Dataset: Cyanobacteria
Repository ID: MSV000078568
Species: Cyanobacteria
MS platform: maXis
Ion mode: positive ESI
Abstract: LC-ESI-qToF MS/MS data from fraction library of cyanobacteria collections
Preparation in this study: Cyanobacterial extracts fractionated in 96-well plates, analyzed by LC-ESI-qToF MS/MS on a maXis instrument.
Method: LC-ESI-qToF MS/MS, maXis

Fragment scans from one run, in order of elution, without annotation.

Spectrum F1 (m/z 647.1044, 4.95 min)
(210.148,11%), (211.157,7%), (211.998,8%), (241.067,6%), (250.144,9%), (363.050,8%), (368.171,6%), (400.061,8%), (422.115,91%), (423.119,22%), (424.114,23%), (426.113,7%), (551.101,7%), (553.108,8%), (611.126,18%), (612.136,7%), (613.121,9%), (647.102,100%)

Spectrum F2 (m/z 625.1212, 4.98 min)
(166.031,69%), (172.004,21%), (184.041,90%), (185.045,15%), (190.017,20%), (200.162,27%), (212.073,100%), (213.077,13%), (228.162,21%), (326.156,25%), (327.161,10%), (344.855,7%), (414.044,15%), (416.050,9%), (436.107,10%), (438.115,16%), (486.875,7%), (625.120,54%)

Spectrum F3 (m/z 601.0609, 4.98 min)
(121.060,10%), (207.038,9%), (248.030,16%), (313.174,10%), (377.018,11%), (394.082,44%), (421.150,11%), (436.092,56%), (437.095,16%), (438.099,21%), (480.080,13%), (531.099,14%), (565.085,81%), (566.088,15%), (567.079,35%), (568.072,10%), (569.077,12%), (601.061,100%)

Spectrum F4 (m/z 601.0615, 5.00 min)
(168.027,4%), (313.174,5%), (319.014,4%), (333.041,3%), (377.021,3%), (394.082,10%), (396.083,11%), (436.095,29%), (437.094,12%), (438.092,7%), (479.086,7%), (521.096,3%), (565.084,72%), (566.086,22%), (567.080,28%), (568.078,6%), (581.080,3%), (601.060,100%)

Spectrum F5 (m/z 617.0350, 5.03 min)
(166.039,11%), (199.038,11%), (200.163,17%), (210.149,37%), (223.058,11%), (245.112,12%), (257.115,28%), (313.172,13%), (331.186,100%), (332.187,26%), (365.160,14%), (420.143,15%), (421.147,14%), (463.268,13%), (582.066,16%), (614.140,14%), (615.138,31%), (617.036,66%)

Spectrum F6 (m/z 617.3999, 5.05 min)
(159.034,7%), (173.020,6%), (210.145,7%), (216.107,7%), (228.156,6%), (245.112,19%), (257.109,11%), (309.204,7%), (313.175,13%), (331.185,100%), (332.189,28%), (333.194,7%), (420.138,16%), (421.149,8%), (422.158,7%), (577.149,8%), (614.143,9%), (615.139,19%)

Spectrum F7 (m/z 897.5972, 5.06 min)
(239.093,36%), (240.095,12%), (245.106,10%), (257.104,54%), (271.121,7%), (275.113,26%), (307.158,33%), (325.168,58%), (326.174,20%), (331.183,18%), (343.178,33%), (344.186,9%), (439.236,14%), (440.238,8%), (507.298,33%), (508.303,10%), (611.383,100%), (612.382,46%)

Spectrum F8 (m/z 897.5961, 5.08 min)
(239.093,65%), (257.104,100%), (269.108,15%), (275.114,53%), (307.156,63%), (313.169,20%), (325.168,81%), (326.172,14%), (331.183,26%), (343.178,68%), (344.183,13%), (439.234,25%), (440.236,24%), (507.298,29%), (611.381,90%), (612.382,62%), (614.381,14%), (617.394,30%)

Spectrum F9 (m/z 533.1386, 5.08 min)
(173.132,8%), (183.139,9%), (188.038,7%), (221.036,8%), (241.118,7%), (257.113,8%), (303.152,8%), (313.180,7%), (323.116,7%), (342.139,7%), (362.139,18%), (365.190,8%), (377.022,7%), (378.031,8%), (404.145,24%), (405.146,7%), (422.297,7%), (533.135,100%)

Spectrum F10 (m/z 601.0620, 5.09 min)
(319.017,4%), (377.022,4%), (378.024,3%), (394.083,13%), (395.086,3%), (396.083,4%), (436.095,33%), (437.097,7%), (438.092,8%), (439.096,3%), (479.080,5%), (521.093,3%), (565.083,71%), (566.085,18%), (567.082,25%), (568.086,5%), (581.074,3%), (601.060,100%)

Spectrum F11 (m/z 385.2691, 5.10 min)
(106.047,5%), (121.066,4%), (123.114,4%), (147.114,7%), (181.030,4%), (189.005,4%), (211.784,5%), (235.129,37%), (239.088,6%), (249.139,4%), (257.103,5%), (265.870,4%), (281.142,4%), (291.191,5%), (309.203,100%), (310.207,20%), (343.049,4%), (343.173,5%)

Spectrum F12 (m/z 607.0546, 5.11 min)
(257.104,8%), (307.151,11%), (325.169,9%), (343.177,9%), (394.082,7%), (396.082,24%), (437.096,12%), (438.093,30%), (439.094,21%), (525.085,7%), (566.085,26%), (567.079,52%), (568.082,46%), (569.078,27%), (603.058,9%), (604.060,70%), (605.054,100%), (607.055,9%)

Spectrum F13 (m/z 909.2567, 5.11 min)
(257.108,13%), (314.183,12%), (331.179,11%), (565.083,95%), (566.088,27%), (567.086,24%), (568.093,14%), (583.053,9%), (601.059,100%), (602.060,25%), (603.057,63%), (604.063,11%), (605.050,14%), (618.394,9%), (625.573,8%), (850.245,8%), (906.246,9%), (907.237,9%)

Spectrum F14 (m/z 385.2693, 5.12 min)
(168.050,7%), (223.119,5%), (235.130,34%), (236.134,11%), (239.091,4%), (240.158,7%), (251.091,4%), (252.130,6%), (275.114,4%), (276.162,4%), (291.192,11%), (292.195,6%), (307.155,5%), (309.202,100%), (310.207,14%), (361.151,6%), (365.270,8%), (383.216,5%)

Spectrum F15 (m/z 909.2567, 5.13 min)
(169.955,8%), (244.008,8%), (313.183,8%), (436.087,9%), (533.131,9%), (565.081,71%), (566.091,24%), (567.081,53%), (568.080,16%), (601.062,100%), (602.065,15%), (603.060,51%), (604.059,26%), (605.048,9%), (618.410,9%), (623.405,12%), (905.265,8%), (907.242,11%)

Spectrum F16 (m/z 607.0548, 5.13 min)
(210.148,8%), (257.105,10%), (310.161,7%), (325.169,9%), (396.079,11%), (436.096,12%), (437.102,13%), (438.091,33%), (439.099,15%), (523.092,8%), (566.087,30%), (567.080,53%), (568.081,35%), (569.077,23%), (603.056,8%), (604.063,79%), (605.055,100%), (607.052,16%)

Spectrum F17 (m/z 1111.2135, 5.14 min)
(533.137,100%), (534.142,32%), (535.138,14%), (565.080,12%), (566.081,5%), (567.082,8%), (568.089,5%), (601.061,18%), (602.057,7%), (603.058,20%), (604.057,6%), (605.048,9%), (656.359,4%)

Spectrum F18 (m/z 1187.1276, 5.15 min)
(565.081,29%), (566.086,21%), (567.080,34%), (568.084,18%), (569.075,5%), (570.116,3%), (601.060,42%), (602.067,16%), (603.057,100%), (604.058,38%), (605.053,42%), (606.053,20%), (606.405,8%), (607.056,8%), (611.126,9%), (613.135,5%), (614.139,3%), (1111.033,4%)

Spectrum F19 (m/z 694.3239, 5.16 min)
(212.063,7%), (257.110,8%), (307.154,12%), (406.741,8%), (423.292,7%), (502.652,8%), (507.116,7%), (576.213,9%), (602.184,8%), (620.084,8%), (635.151,11%), (635.358,8%), (637.159,7%), (662.295,50%), (663.301,12%), (664.292,18%), (666.318,10%), (694.321,100%)

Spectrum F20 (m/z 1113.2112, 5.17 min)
(313.173,8%), (383.215,8%), (400.352,8%), (533.139,100%), (534.139,34%), (534.259,8%), (535.138,25%), (536.136,11%), (565.082,36%), (567.082,12%), (567.133,8%), (572.387,9%), (601.064,42%), (602.062,15%), (603.056,25%), (604.057,8%), (609.420,8%), (983.294,9%)

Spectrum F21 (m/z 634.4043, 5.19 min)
(141.050,5%), (168.099,13%), (200.161,4%), (210.147,5%), (228.157,4%), (232.129,6%), (240.159,9%), (250.139,10%), (260.123,8%), (262.142,14%), (268.150,7%), (352.171,5%), (377.237,4%), (378.186,14%), (379.186,8%), (395.246,5%), (632.385,60%), (634.402,100%)

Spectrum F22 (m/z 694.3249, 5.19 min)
(159.126,5%), (226.952,4%), (235.120,4%), (370.113,6%), (423.271,5%), (424.111,4%), (487.205,4%), (551.384,5%), (576.227,8%), (577.226,8%), (608.252,6%), (609.263,4%), (635.159,5%), (662.298,63%), (663.293,16%), (664.299,12%), (664.402,4%), (694.321,100%)

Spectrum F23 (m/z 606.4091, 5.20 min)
(210.147,42%), (250.141,27%), (310.163,36%), (325.168,26%), (396.081,20%), (436.096,33%), (437.095,27%), (438.092,24%), (439.094,48%), (440.093,46%), (454.109,18%), (565.083,34%), (566.086,44%), (567.079,86%), (568.082,62%), (603.058,58%), (604.056,64%), (606.407,100%)

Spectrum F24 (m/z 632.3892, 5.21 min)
(168.102,7%), (200.162,5%), (210.148,11%), (223.058,11%), (240.163,4%), (250.141,7%), (260.126,10%), (262.142,3%), (268.148,4%), (304.269,4%), (352.173,4%), (377.244,4%), (378.189,23%), (379.196,4%), (505.295,4%), (519.335,3%), (543.069,3%), (632.388,100%)

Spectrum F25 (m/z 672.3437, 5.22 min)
(79.003,11%), (115.119,13%), (156.140,19%), (159.079,24%), (160.078,12%), (274.100,29%), (330.127,18%), (331.125,11%), (357.139,14%), (358.146,18%), (395.263,12%), (396.098,12%), (421.144,15%), (596.712,11%), (612.314,13%), (640.307,18%), (670.380,14%), (672.338,100%)

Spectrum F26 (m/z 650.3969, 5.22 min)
(212.167,19%), (232.140,12%), (241.069,18%), (243.092,12%), (331.182,18%), (331.981,12%), (363.190,11%), (368.170,16%), (422.117,30%), (423.115,18%), (424.109,18%), (512.099,13%), (611.119,14%), (613.119,13%), (647.105,21%), (648.105,12%), (648.389,14%), (650.393,100%)

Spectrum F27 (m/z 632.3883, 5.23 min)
(168.097,7%), (196.095,5%), (210.149,15%), (220.130,5%), (223.057,8%), (225.073,6%), (236.218,5%), (240.162,9%), (260.123,20%), (261.129,5%), (262.142,9%), (350.157,5%), (377.247,6%), (378.189,28%), (379.188,6%), (380.197,7%), (505.287,5%), (632.389,100%)

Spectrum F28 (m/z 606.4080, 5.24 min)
(141.051,15%), (210.150,48%), (212.165,13%), (310.160,15%), (395.247,15%), (436.094,19%), (438.094,21%), (439.091,21%), (454.099,14%), (565.081,20%), (566.097,28%), (567.078,100%), (568.085,30%), (569.082,19%), (570.075,13%), (603.058,47%), (604.061,66%), (606.407,73%)

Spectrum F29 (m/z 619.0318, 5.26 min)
(114.056,10%), (217.085,21%), (228.158,11%), (229.080,28%), (257.113,13%), (268.150,10%), (313.176,31%), (322.251,11%), (330.149,12%), (331.182,100%), (332.188,23%), (333.194,10%), (581.057,14%), (582.039,17%), (583.057,11%), (616.729,11%), (617.034,66%), (619.033,59%)

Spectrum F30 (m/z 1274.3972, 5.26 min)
(314.174,5%), (487.283,3%), (565.081,8%), (601.056,10%), (601.173,3%), (603.061,5%), (605.057,6%), (662.293,5%), (694.323,100%), (695.327,63%), (696.332,17%), (696.458,4%), (698.320,4%), (698.644,3%)

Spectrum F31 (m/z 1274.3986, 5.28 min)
(565.082,8%), (567.082,3%), (601.065,9%), (601.135,3%), (603.055,10%), (604.059,4%), (605.055,5%), (650.417,4%), (662.304,5%), (694.322,100%), (695.327,34%), (696.329,12%), (697.334,4%), (736.398,3%), (918.605,3%), (1103.516,3%), (1145.509,4%)

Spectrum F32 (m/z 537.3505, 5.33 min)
(100.110,11%), (168.101,9%), (178.082,9%), (228.172,6%), (250.140,18%), (268.153,14%), (279.174,6%), (331.183,5%), (375.166,6%), (407.119,6%), (415.134,10%), (422.156,6%), (437.289,9%), (443.541,6%), (534.141,10%), (535.138,7%), (535.345,7%), (537.352,100%)

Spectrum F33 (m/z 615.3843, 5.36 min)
(141.051,12%), (200.164,10%), (210.148,100%), (211.151,45%), (225.113,12%), (228.157,23%), (229.158,10%), (230.084,8%), (312.171,11%), (331.183,12%), (365.157,39%), (366.174,10%), (385.266,9%), (420.139,17%), (428.975,9%), (492.260,10%), (517.139,8%), (555.506,9%)

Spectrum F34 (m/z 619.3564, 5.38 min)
(140.124,4%), (210.148,19%), (211.151,7%), (223.061,5%), (232.122,5%), (265.106,8%), (266.112,4%), (331.186,8%), (332.192,6%), (338.168,4%), (365.158,35%), (366.159,7%), (422.134,4%), (492.258,7%), (581.053,8%), (583.038,5%), (617.033,26%), (619.355,100%)

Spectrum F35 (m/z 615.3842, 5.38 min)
(100.111,11%), (151.882,7%), (190.132,7%), (200.159,8%), (210.147,100%), (211.153,15%), (223.056,7%), (225.107,8%), (228.157,23%), (229.079,9%), (229.195,10%), (265.107,9%), (332.193,7%), (365.156,36%), (386.274,15%), (474.162,7%), (492.254,17%), (536.176,7%)

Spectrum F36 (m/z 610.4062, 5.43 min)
(100.123,8%), (155.069,14%), (156.137,14%), (183.067,7%), (200.160,10%), (210.150,33%), (211.064,7%), (228.158,26%), (248.032,10%), (301.248,16%), (310.164,100%), (311.167,29%), (312.177,10%), (385.268,9%), (454.103,10%), (543.444,7%), (552.156,7%), (592.746,7%)

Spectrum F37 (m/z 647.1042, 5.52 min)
(114.141,11%), (158.963,12%), (225.080,12%), (226.956,11%), (228.155,12%), (248.033,18%), (363.191,17%), (391.036,22%), (405.048,15%), (448.147,11%), (454.105,36%), (456.102,23%), (457.103,12%), (537.348,13%), (611.121,56%), (612.120,19%), (613.133,26%), (647.105,100%)

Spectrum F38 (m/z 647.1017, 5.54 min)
(168.093,8%), (182.148,7%), (223.053,7%), (248.029,9%), (322.072,10%), (405.051,9%), (407.063,7%), (454.103,49%), (455.112,11%), (456.107,10%), (457.113,7%), (609.366,7%), (611.122,29%), (611.205,6%), (612.151,9%), (613.118,12%), (614.128,9%), (647.102,100%)

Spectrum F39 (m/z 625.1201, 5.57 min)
(153.990,11%), (156.136,12%), (166.032,28%), (172.005,11%), (184.041,51%), (200.039,14%), (200.163,15%), (228.158,100%), (229.161,29%), (271.173,11%), (310.164,15%), (326.198,14%), (383.074,59%), (384.079,23%), (484.229,12%), (538.258,22%), (551.776,11%), (625.117,41%)

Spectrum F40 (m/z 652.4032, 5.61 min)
(168.097,24%), (196.092,10%), (268.150,18%), (405.057,10%), (408.063,9%), (418.120,16%), (454.103,23%), (455.107,30%), (456.103,100%), (457.105,14%), (611.126,15%), (612.129,13%), (613.123,36%), (614.123,28%), (649.102,88%), (650.102,54%), (650.397,48%), (652.406,11%)

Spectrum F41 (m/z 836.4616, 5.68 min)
(394.159,1%), (399.136,3%), (412.166,1%), (413.166,1%), (444.194,2%), (466.176,4%), (484.187,11%), (485.191,2%), (486.194,3%), (523.233,2%), (557.275,2%), (579.259,15%), (580.263,7%), (597.272,10%), (598.279,3%), (682.323,7%), (683.325,2%), (836.461,100%)

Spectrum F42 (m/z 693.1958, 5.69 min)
(121.100,26%), (180.045,20%), (198.056,35%), (215.083,32%), (321.125,11%), (357.100,18%), (385.091,14%), (393.078,14%), (395.078,20%), (397.102,22%), (415.109,19%), (635.148,54%), (636.155,17%), (637.151,19%), (638.153,18%), (639.131,11%), (675.181,14%), (693.196,100%)

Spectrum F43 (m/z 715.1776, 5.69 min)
(156.143,11%), (189.052,23%), (289.110,9%), (373.089,20%), (416.204,16%), (417.211,8%), (577.170,30%), (578.169,19%), (579.160,25%), (621.159,48%), (622.159,20%), (623.154,9%), (624.145,9%), (679.197,49%), (680.197,18%), (681.195,16%), (682.186,8%), (715.175,100%)

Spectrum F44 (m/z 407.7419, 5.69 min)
(104.069,15%), (138.135,9%), (150.094,7%), (182.064,25%), (211.076,8%), (217.151,11%), (258.204,18%), (331.145,10%), (343.258,25%), (344.266,9%), (345.257,10%), (356.212,23%), (357.709,14%), (359.139,7%), (365.726,22%), (371.289,41%), (398.737,7%), (407.741,100%)

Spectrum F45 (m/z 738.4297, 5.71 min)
(99.872,8%), (154.050,6%), (189.053,8%), (210.148,8%), (229.044,17%), (230.048,10%), (259.096,6%), (329.097,67%), (330.104,8%), (355.259,6%), (382.670,6%), (456.198,29%), (457.202,14%), (457.239,9%), (458.188,7%), (583.294,13%), (584.300,8%), (738.427,100%)

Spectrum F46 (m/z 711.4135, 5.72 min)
(190.063,8%), (289.106,14%), (329.101,8%), (373.090,14%), (375.082,14%), (416.208,16%), (419.084,8%), (501.160,8%), (531.192,9%), (577.167,42%), (578.172,16%), (579.163,9%), (621.157,83%), (622.163,18%), (623.153,9%), (657.130,10%), (679.198,100%), (680.204,10%)

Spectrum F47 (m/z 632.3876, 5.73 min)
(122.100,5%), (210.150,17%), (211.150,13%), (223.059,33%), (225.072,7%), (228.163,7%), (250.141,10%), (350.157,19%), (351.154,13%), (352.169,12%), (353.173,6%), (365.209,5%), (378.202,6%), (478.263,5%), (517.826,6%), (588.417,5%), (624.782,5%), (632.385,100%)

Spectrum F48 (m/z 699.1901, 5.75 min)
(121.099,30%), (180.046,18%), (198.059,28%), (199.061,18%), (200.052,23%), (215.082,12%), (357.105,12%), (359.098,19%), (397.074,12%), (398.094,12%), (415.107,18%), (601.171,12%), (637.153,21%), (638.145,19%), (639.145,43%), (695.190,91%), (696.195,62%), (697.189,100%)

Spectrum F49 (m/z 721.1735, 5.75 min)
(189.055,13%), (290.112,13%), (416.213,16%), (417.208,23%), (418.207,14%), (623.153,21%), (624.164,13%), (625.178,12%), (626.152,16%), (661.133,11%), (679.196,13%), (680.207,21%), (681.191,49%), (682.202,61%), (683.195,25%), (717.174,100%), (718.173,59%), (719.174,97%)

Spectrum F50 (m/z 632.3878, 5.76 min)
(100.111,6%), (141.052,4%), (172.013,4%), (210.150,5%), (223.056,17%), (224.068,4%), (225.072,12%), (226.078,5%), (228.160,5%), (250.141,9%), (268.153,5%), (350.155,5%), (352.170,8%), (380.211,4%), (478.247,4%), (479.269,5%), (537.354,12%), (632.386,100%)

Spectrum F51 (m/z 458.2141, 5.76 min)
(229.111,4%), (274.897,5%), (303.113,6%), (333.201,5%), (342.177,4%), (343.371,6%), (385.057,4%), (411.161,5%), (455.169,4%), (458.213,100%)

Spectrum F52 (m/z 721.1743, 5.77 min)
(373.086,12%), (417.212,24%), (569.155,10%), (579.163,18%), (621.155,18%), (622.159,11%), (623.153,34%), (624.155,12%), (625.154,12%), (679.198,19%), (680.204,19%), (681.201,36%), (682.192,37%), (683.194,19%), (717.171,100%), (718.181,75%), (718.289,11%), (719.166,89%)

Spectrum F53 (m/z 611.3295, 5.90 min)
(100.111,8%), (156.137,3%), (174.147,5%), (182.156,10%), (200.162,7%), (202.161,4%), (210.147,28%), (211.146,5%), (228.157,40%), (229.163,8%), (230.169,4%), (238.140,4%), (310.162,8%), (383.282,9%), (405.276,13%), (406.273,4%), (467.286,5%), (611.329,100%)

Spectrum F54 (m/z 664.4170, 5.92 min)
(125.023,8%), (182.157,7%), (200.166,7%), (210.144,8%), (220.131,11%), (226.952,8%), (234.144,13%), (268.149,8%), (278.132,12%), (310.165,12%), (378.189,10%), (380.202,8%), (380.889,9%), (404.245,8%), (410.215,18%), (411.211,14%), (501.730,8%), (664.411,100%)

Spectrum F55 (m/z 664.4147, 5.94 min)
(178.083,7%), (196.096,9%), (210.150,15%), (218.070,6%), (226.953,6%), (250.168,5%), (260.120,12%), (278.122,5%), (305.177,5%), (310.155,7%), (378.188,8%), (395.258,5%), (399.190,5%), (410.215,16%), (512.379,6%), (576.391,5%), (620.303,5%), (664.415,100%)

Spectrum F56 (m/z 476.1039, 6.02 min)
(184.042,4%), (212.069,4%), (234.055,6%), (236.052,5%), (243.107,4%), (255.094,4%), (267.841,4%), (300.777,4%), (356.397,4%), (404.162,10%), (412.866,3%), (433.733,4%), (440.127,100%), (441.131,33%), (442.124,32%), (443.124,9%), (473.291,4%), (476.104,46%)

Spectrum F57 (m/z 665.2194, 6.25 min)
(221.146,4%), (236.086,6%), (260.119,4%), (387.175,7%), (410.215,4%), (415.145,7%), (417.135,6%), (419.140,5%), (461.130,9%), (478.240,4%), (527.272,8%), (528.270,5%), (585.252,15%), (586.256,5%), (629.243,23%), (630.244,5%), (631.249,4%), (665.221,100%)

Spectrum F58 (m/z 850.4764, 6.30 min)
(355.132,4%), (399.133,4%), (412.172,9%), (444.187,5%), (484.185,8%), (485.191,7%), (486.199,4%), (571.300,4%), (593.276,11%), (594.279,6%), (595.271,5%), (608.261,4%), (611.280,11%), (612.280,7%), (726.790,5%), (730.185,4%), (765.452,4%), (850.476,100%)

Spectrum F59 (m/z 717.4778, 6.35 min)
(113.044,6%), (168.108,8%), (210.045,7%), (210.149,51%), (226.951,6%), (232.127,6%), (308.144,29%), (308.955,17%), (317.219,7%), (329.254,6%), (417.227,6%), (421.153,7%), (435.250,13%), (436.058,8%), (448.294,6%), (462.210,7%), (562.339,9%), (717.475,100%)

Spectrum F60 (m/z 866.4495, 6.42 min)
(200.050,9%), (201.127,11%), (336.224,10%), (342.140,10%), (397.106,8%), (473.811,10%), (482.156,13%), (500.160,16%), (501.151,10%), (553.230,10%), (578.859,8%), (609.254,21%), (629.254,11%), (684.862,9%), (712.304,10%), (755.809,10%), (764.396,9%), (866.454,100%)

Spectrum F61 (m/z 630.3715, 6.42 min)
(100.111,12%), (175.105,10%), (182.151,18%), (210.148,38%), (217.081,10%), (223.056,16%), (226.945,11%), (250.137,27%), (350.155,17%), (366.152,14%), (367.158,15%), (376.169,23%), (377.181,15%), (406.253,13%), (478.123,12%), (482.292,14%), (530.834,11%), (630.371,100%)

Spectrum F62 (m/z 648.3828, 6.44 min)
(195.062,8%), (210.147,8%), (220.162,11%), (222.107,7%), (232.129,7%), (239.050,26%), (250.142,19%), (251.142,7%), (263.174,7%), (276.119,9%), (279.131,6%), (375.227,7%), (419.285,8%), (434.258,9%), (530.352,8%), (550.379,8%), (646.342,13%), (648.378,100%)

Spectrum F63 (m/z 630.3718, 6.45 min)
(100.114,10%), (156.138,7%), (168.096,7%), (182.150,9%), (210.148,42%), (211.148,20%), (212.151,7%), (232.128,7%), (239.053,22%), (350.156,8%), (355.263,7%), (366.152,23%), (377.237,7%), (421.232,6%), (492.318,7%), (493.245,12%), (593.409,7%), (630.370,100%)

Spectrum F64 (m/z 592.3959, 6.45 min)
(96.043,30%), (210.149,100%), (254.138,28%), (277.188,24%), (329.234,22%), (433.736,22%), (434.225,28%), (434.719,24%), (447.287,23%), (448.319,28%), (452.065,24%), (510.303,20%), (531.888,22%), (536.221,22%), (536.322,29%), (560.389,23%), (574.413,35%), (590.424,42%)

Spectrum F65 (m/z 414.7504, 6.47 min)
(100.110,13%), (104.069,15%), (121.064,7%), (127.019,9%), (137.132,10%), (182.062,13%), (182.117,7%), (231.168,10%), (258.205,14%), (331.146,14%), (343.256,13%), (344.257,7%), (358.227,9%), (363.218,20%), (363.718,10%), (372.224,10%), (385.305,24%), (414.749,100%)

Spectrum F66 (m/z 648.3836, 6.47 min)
(100.111,6%), (178.118,7%), (182.152,8%), (210.145,16%), (211.152,8%), (232.132,6%), (239.051,22%), (249.196,5%), (250.146,6%), (252.084,6%), (279.134,6%), (366.160,5%), (376.171,8%), (419.286,11%), (420.287,5%), (493.252,7%), (646.346,8%), (648.382,100%)

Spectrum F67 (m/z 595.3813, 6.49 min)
(182.151,3%), (193.091,3%), (195.115,2%), (196.126,3%), (210.148,20%), (214.129,3%), (220.035,2%), (223.065,3%), (230.109,3%), (249.005,2%), (287.165,2%), (323.193,3%), (324.205,3%), (434.720,3%), (469.249,3%), (562.172,3%), (592.406,3%), (595.380,100%)

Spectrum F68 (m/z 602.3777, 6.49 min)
(157.134,9%), (166.120,11%), (246.146,7%), (247.086,7%), (248.123,11%), (262.136,21%), (263.141,6%), (306.137,7%), (348.176,37%), (349.183,11%), (350.174,6%), (362.194,44%), (400.910,7%), (433.724,6%), (475.275,9%), (489.295,6%), (509.661,7%), (602.376,100%)

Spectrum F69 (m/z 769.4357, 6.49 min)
(226.950,10%), (243.940,9%), (278.130,9%), (294.169,10%), (381.192,9%), (426.903,8%), (434.234,12%), (556.585,10%), (584.325,18%), (649.560,9%), (685.383,9%), (702.348,9%), (704.750,9%), (706.712,10%), (725.413,14%), (752.441,13%), (761.449,9%), (769.436,100%)

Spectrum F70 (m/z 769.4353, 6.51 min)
(187.041,2%), (203.111,2%), (253.070,3%), (307.162,2%), (313.209,2%), (340.845,2%), (473.243,3%), (543.979,2%), (584.337,4%), (656.346,7%), (657.197,2%), (657.350,3%), (665.201,2%), (725.420,4%), (727.413,3%), (735.428,3%), (746.703,3%), (769.436,100%)

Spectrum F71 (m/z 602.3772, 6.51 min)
(168.099,9%), (183.058,7%), (210.150,10%), (248.125,24%), (262.138,33%), (269.178,8%), (348.175,26%), (349.190,16%), (362.193,19%), (365.166,8%), (377.231,10%), (431.253,8%), (468.988,7%), (473.178,7%), (475.279,14%), (475.341,10%), (488.309,12%), (602.379,100%)

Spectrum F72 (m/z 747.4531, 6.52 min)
(121.062,7%), (156.140,7%), (168.104,18%), (186.109,29%), (201.116,8%), (244.171,11%), (288.159,100%), (289.167,9%), (300.177,17%), (306.170,18%), (347.215,9%), (460.302,22%), (461.331,8%), (491.283,8%), (603.358,7%), (705.411,7%), (745.132,8%), (747.452,43%)

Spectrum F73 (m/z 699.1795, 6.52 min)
(226.948,11%), (234.157,12%), (330.099,17%), (417.135,18%), (421.132,12%), (445.223,10%), (449.117,13%), (450.134,12%), (461.122,11%), (619.218,44%), (619.327,11%), (622.216,11%), (663.201,100%), (664.209,20%), (665.199,27%), (666.200,19%), (667.215,15%), (699.181,77%)

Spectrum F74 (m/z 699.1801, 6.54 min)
(371.152,5%), (395.256,5%), (415.134,5%), (417.133,7%), (421.135,5%), (451.121,5%), (488.166,9%), (534.211,6%), (561.224,8%), (619.214,14%), (620.217,13%), (621.215,6%), (663.204,52%), (664.212,27%), (665.205,25%), (666.210,9%), (667.189,5%), (699.180,100%)
